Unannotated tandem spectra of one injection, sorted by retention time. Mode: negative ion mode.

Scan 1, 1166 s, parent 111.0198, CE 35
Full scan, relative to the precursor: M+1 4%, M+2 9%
57.587; 38
58.123; 44
80.420; 42
86.344; 41
87.088; 38
94.841; 45
104.218; 43
105.968; 39
108.196; 44
111.019; 100

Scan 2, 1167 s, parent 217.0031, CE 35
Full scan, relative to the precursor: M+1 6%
52.371; 10
59.014; 100
59.631; 15
73.220; 12
81.564; 12
147.705; 11
164.863; 13
174.992; 24
180.590; 13

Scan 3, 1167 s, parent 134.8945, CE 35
59.013; 37
92.948; 17
99.925; 17
107.036; 24
134.894; 100

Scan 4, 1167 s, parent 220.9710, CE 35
85.115; 55
166.983; 100
206.183; 64

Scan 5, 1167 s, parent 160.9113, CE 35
59.013; 100
61.988; 74
126.996; 66
160.911; 73

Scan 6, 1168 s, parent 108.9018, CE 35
71.380; 99
105.476; 100

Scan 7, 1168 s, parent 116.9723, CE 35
59.013; 100
61.092; 30
70.979; 26
73.029; 25
75.008; 32
99.925; 61

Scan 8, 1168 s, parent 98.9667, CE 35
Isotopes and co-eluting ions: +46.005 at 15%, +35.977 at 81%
50.814; 22
59.013; 48
60.993; 100
73.327; 22
79.864; 26
83.586; 22
84.042; 25
93.283; 25
97.303; 22
97.411; 22

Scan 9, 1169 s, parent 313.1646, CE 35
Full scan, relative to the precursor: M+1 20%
59.013; 13
88.991; 10
94.888; 10
183.012; 12
185.008; 64
253.217; 23
313.165; 100

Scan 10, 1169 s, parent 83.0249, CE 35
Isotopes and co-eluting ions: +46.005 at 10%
65.014; 86
76.914; 51
83.025; 100

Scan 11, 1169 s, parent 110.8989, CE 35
61.900; 89
85.618; 89
89.363; 96
107.149; 100

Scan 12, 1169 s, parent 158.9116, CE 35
59.014; 100
60.017; 7
61.018; 6
158.911; 3

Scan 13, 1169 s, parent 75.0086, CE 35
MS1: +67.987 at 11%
52.596; 37
62.641; 34
63.042; 33
75.008; 100

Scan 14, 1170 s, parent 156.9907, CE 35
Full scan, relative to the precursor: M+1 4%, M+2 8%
59.014; 100

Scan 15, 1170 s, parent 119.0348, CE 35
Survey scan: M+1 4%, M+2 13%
59.014; 100

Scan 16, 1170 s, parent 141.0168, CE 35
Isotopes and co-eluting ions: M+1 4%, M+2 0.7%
59.014; 100

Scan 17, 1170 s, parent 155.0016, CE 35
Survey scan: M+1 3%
59.014; 100

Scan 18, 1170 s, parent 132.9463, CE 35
51.165; 18
51.367; 16
51.945; 17
59.014; 100
60.595; 16
73.806; 18
84.312; 22
93.360; 18
114.288; 20

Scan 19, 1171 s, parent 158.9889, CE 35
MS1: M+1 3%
59.013; 100
61.017; 5

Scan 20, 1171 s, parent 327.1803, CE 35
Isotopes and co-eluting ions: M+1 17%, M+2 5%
54.899; 14
145.043; 12
149.866; 12
151.803; 15
182.134; 13
185.007; 45
281.248; 17
287.291; 13
327.181; 100

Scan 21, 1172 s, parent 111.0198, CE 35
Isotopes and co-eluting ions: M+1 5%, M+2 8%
59.299; 69
65.176; 54
94.910; 61
111.019; 100

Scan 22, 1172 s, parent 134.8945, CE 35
56.047; 16
59.013; 37
75.979; 16
99.926; 27
134.894; 100

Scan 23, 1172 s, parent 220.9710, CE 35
57.919; 33
59.013; 79
139.024; 36
166.983; 100
211.163; 37

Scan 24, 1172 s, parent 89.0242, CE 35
52.975; 77
59.047; 64
72.402; 81
89.024; 100

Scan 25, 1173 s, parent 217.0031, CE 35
57.927; 15
59.014; 100
114.997; 22
149.974; 23
149.987; 20

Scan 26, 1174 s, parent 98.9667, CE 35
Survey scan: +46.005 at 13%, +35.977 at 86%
50.014; 25
59.013; 35
60.993; 100
73.083; 22
93.937; 24

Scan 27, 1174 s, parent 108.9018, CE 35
67.030; 100
98.986; 45

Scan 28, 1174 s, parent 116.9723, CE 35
51.993; 30
59.013; 100
73.029; 33
75.008; 26
99.925; 57

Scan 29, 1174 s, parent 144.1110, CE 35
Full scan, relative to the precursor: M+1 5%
85.975; 80
107.024; 84
114.882; 100

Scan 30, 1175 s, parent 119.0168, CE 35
59.014; 100

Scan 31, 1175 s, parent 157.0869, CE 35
59.014; 100

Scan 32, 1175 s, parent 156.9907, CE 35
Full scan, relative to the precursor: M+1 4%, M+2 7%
59.014; 100

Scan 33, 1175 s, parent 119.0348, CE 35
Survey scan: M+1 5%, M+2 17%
59.014; 100

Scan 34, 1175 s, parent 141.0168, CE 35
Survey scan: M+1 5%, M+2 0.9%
59.014; 100

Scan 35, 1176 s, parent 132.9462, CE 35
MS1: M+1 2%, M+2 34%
55.334; 18
59.014; 100
77.419; 20
90.654; 18
97.344; 19

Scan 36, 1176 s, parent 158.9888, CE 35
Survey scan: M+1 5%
59.013; 100
60.017; 5
61.018; 6

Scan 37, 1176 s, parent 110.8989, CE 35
60.538; 100
90.501; 97
107.845; 91

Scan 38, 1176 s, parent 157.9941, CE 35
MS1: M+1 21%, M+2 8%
59.014; 100
60.017; 27

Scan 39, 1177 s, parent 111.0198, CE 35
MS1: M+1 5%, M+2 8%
55.706; 55
60.813; 60
71.035; 55
90.224; 62
99.973; 56
111.019; 100

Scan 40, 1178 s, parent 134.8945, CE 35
59.013; 24
80.055; 11
99.925; 43
123.893; 13
125.042; 12
129.983; 12
134.894; 100

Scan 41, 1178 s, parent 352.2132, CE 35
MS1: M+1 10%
59.014; 64
116.972; 29
179.225; 17
221.155; 91
235.121; 100
335.047; 13

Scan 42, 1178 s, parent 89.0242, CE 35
58.482; 70
61.873; 76
64.271; 70
67.892; 82
82.452; 82
85.204; 80
89.024; 100

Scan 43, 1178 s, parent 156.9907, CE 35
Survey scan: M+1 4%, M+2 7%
59.014; 100

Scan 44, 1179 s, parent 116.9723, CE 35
50.039; 39
54.906; 40
59.013; 100
73.029; 51
99.925; 72
103.915; 35

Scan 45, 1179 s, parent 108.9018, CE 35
51.142; 85
67.030; 100
78.575; 88
84.912; 96
87.243; 97
96.114; 92

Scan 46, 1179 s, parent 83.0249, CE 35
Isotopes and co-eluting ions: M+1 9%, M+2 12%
71.295; 47
83.025; 100

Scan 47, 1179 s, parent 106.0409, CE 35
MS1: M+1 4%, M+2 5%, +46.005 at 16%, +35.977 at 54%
59.014; 100
60.017; 24
62.893; 8
65.014; 23
76.108; 8
85.074; 9
89.043; 9
106.040; 11

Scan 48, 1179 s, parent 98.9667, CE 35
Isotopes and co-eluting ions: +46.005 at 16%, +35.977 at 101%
59.013; 32
60.019; 23
60.993; 100

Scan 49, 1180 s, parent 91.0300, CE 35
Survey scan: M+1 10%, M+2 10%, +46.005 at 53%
71.629; 88
71.973; 100
91.029; 98

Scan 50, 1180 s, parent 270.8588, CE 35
51.389; 34
55.480; 31
59.013; 59
72.266; 33
96.681; 31
111.102; 33
114.498; 31
123.329; 33
130.583; 30
173.544; 100
222.224; 33
228.306; 31

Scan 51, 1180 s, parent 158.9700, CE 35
59.014; 100
60.017; 4
60.993; 3
61.018; 5

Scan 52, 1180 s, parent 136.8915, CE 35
57.213; 37
62.881; 38
82.365; 41
88.843; 42
136.891; 100

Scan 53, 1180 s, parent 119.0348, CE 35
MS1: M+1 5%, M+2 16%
59.014; 100

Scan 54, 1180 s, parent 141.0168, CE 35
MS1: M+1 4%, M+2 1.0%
59.014; 100

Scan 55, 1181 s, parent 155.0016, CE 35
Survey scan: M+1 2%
59.014; 100

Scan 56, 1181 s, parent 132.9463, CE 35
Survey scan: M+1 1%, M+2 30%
59.013; 100
71.690; 16
81.527; 14
89.949; 17
99.640; 18
102.714; 14
121.701; 15
121.830; 16

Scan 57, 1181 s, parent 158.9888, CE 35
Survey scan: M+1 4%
59.014; 100
60.017; 3
61.018; 5

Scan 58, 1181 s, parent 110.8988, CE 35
55.387; 89
59.793; 88
75.162; 79
76.152; 90
76.697; 83
93.427; 100
101.382; 98

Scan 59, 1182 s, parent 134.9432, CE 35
59.013; 58
79.026; 35
99.925; 100
129.828; 37

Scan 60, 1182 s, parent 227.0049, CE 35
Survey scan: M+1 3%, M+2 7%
59.014; 100
87.990; 3
148.973; 9
166.983; 25

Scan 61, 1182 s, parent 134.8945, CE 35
59.013; 36
74.025; 12
99.925; 45
134.894; 100

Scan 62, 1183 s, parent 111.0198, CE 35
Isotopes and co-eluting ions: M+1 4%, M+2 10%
59.993; 46
62.250; 48
64.237; 47
66.189; 42
66.700; 49
70.627; 48
71.601; 40
75.362; 46
94.636; 46
105.611; 46
111.019; 100

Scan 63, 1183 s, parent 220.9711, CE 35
54.064; 42
59.013; 100
73.029; 36
117.041; 36
135.036; 39
154.858; 40
166.983; 73

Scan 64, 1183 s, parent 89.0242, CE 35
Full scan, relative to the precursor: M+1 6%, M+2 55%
67.717; 54
68.103; 57
74.802; 61
82.234; 53
83.216; 55
84.022; 57
85.183; 63
86.793; 56
89.024; 100

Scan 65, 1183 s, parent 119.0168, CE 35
59.014; 100

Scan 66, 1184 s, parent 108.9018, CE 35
50.703; 80
52.757; 87
57.236; 74
66.500; 79
67.030; 100
67.288; 79
73.772; 76
99.581; 77

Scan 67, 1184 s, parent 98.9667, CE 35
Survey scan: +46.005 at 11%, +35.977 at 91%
56.958; 29
59.013; 64
60.993; 100
62.938; 26

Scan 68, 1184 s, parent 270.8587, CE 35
59.014; 100
66.915; 67
95.949; 70
169.024; 85
225.032; 72

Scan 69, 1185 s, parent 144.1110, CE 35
55.001; 78
66.320; 77
69.164; 100
72.501; 77
76.953; 78

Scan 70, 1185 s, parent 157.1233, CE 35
59.014; 100

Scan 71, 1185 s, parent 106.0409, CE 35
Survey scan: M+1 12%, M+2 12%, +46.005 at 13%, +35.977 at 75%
57.033; 12
58.064; 13
59.014; 100
60.017; 16
65.014; 23

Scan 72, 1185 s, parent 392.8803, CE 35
50.059; 26
59.013; 100
80.925; 28
150.008; 32
156.991; 34
177.030; 27
348.415; 27

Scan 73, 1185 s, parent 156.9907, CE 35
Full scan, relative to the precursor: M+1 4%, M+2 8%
59.014; 100

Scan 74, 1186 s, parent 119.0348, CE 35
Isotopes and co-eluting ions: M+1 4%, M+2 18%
59.014; 100

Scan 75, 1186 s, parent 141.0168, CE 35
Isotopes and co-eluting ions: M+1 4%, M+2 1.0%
59.014; 100

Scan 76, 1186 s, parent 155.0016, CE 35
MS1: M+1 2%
59.014; 100

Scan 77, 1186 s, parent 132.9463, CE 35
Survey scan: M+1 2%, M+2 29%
54.143; 19
55.208; 18
57.829; 18
58.162; 22
59.013; 100
59.814; 20
59.932; 24
61.583; 21
75.554; 20
93.764; 18
95.797; 20
106.800; 17
115.962; 19

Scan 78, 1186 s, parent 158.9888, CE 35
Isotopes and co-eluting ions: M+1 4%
59.014; 100
60.993; 4
61.018; 4

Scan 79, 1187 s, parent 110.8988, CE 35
50.186; 94
53.259; 100
55.536; 76
56.014; 72
88.564; 72
90.306; 80
102.718; 90

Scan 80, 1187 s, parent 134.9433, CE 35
59.013; 65
62.016; 37
76.951; 33
99.925; 100
107.050; 39

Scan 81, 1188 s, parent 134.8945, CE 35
59.013; 38
81.921; 13
99.925; 27
134.894; 100

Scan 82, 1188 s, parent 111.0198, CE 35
67.103; 50
70.165; 52
72.205; 51
77.039; 59
86.485; 53
111.020; 100

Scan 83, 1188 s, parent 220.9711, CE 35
59.013; 100
81.031; 52
97.126; 47
98.885; 47
126.166; 44
166.983; 83

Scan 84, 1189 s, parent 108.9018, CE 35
57.923; 77
63.742; 83
79.120; 76
79.634; 72
80.400; 100
82.174; 76

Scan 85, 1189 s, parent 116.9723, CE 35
56.276; 24
56.644; 24
59.013; 100
85.179; 28
98.682; 30
99.925; 94

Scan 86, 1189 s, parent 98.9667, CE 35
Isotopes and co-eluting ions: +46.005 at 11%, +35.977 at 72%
55.796; 23
59.013; 50
60.993; 100
61.793; 23
64.432; 21
75.078; 18
85.739; 22

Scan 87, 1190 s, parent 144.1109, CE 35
53.992; 50
61.988; 100
84.076; 51
87.866; 52
107.962; 52
144.111; 70

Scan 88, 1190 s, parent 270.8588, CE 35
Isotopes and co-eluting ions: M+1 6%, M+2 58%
59.013; 100
79.107; 73
106.921; 62
132.946; 70
152.137; 64
167.145; 64
187.802; 63
206.773; 73
247.178; 75

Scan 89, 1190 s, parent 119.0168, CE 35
59.014; 100

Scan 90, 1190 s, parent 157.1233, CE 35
59.014; 100

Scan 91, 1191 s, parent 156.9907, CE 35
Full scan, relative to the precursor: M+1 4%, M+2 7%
59.014; 100

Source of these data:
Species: Vibrio cholerae
Instrument: Thermo Fusion Orbitrap
Method: hilic neg
Strain: N16961 background
Material: bacterial cells
Sample: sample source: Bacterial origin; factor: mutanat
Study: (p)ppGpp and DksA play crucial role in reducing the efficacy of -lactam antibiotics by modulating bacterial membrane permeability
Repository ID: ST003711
